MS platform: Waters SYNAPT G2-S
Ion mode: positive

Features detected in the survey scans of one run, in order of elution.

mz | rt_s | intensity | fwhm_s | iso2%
804.487 | 875 | 3.2e3 | 46 | -
805.488 | 875 | 2.8e3 | 39 | -
669.482 | 875 | 2.8e3 | 52 | -
801.581 | 875 | 2.6e3 | 86 | -
830.488 | 875 | 2.2e3 | 39 | -
809.447 | 879 | 5.0e3 | 47 | -
825.574 | 879 | 3.8e3 | 42 | -
561.280 | 879 | 1.9e3 | 34 | -
744.550 | 884 | 7.0e3 | 30 | -
842.584 | 884 | 6.5e3 | 81 | -
817.575 | 884 | 5.0e3 | 72 | -
768.588 | 884 | 4.1e3 | 47 | -
603.531 | 884 | 3.7e3 | 39 | -
782.507 | 884 | 2.2e3 | 30 | -
281.226 | 888 | 7.9e3 | 21 | -
747.554 | 888 | 4.1e3 | 26 | -
267.210 | 888 | 3.9e3 | 21 | -
291.210 | 888 | 3.8e3 | 17 | -
816.553 | 888 | 3.8e3 | 42 | -
458.231 | 888 | 3.3e3 | 26 | -
555.266 | 888 | 3.3e3 | 21 | -
635.514 | 888 | 2.7e3 | 39 | -
806.490 | 888 | 2.6e3 | 42 | -
534.390 | 888 | 2.5e3 | 47 | -
131.086 | 888 | 1.5e3 | 26 | -
171.117 | 888 | 1.5e3 | 26 | -
801.529 | 893 | 7.5e3 | 30 | -
510.145 | 893 | 3.6e3 | 16 | -
148.004 | 893 | 3.4e3 | 21 | -
670.558 | 893 | 3.2e3 | 34 | -
617.511 | 893 | 3.0e3 | 90 | -
831.638 | 893 | 3.0e3 | 76 | -
847.600 | 893 | 2.5e3 | 39 | -
804.476 | 893 | 2.4e3 | 26 | -
119.086 | 893 | 1.3e3 | 39 | -
816.571 | 896 | 7.7e3 | 68 | -
750.513 | 896 | 7.5e3 | 30 | -
794.602 | 896 | 6.0e3 | 60 | -
774.518 | 896 | 2.8e3 | 39 | -
802.467 | 896 | 2.8e3 | 42 | -
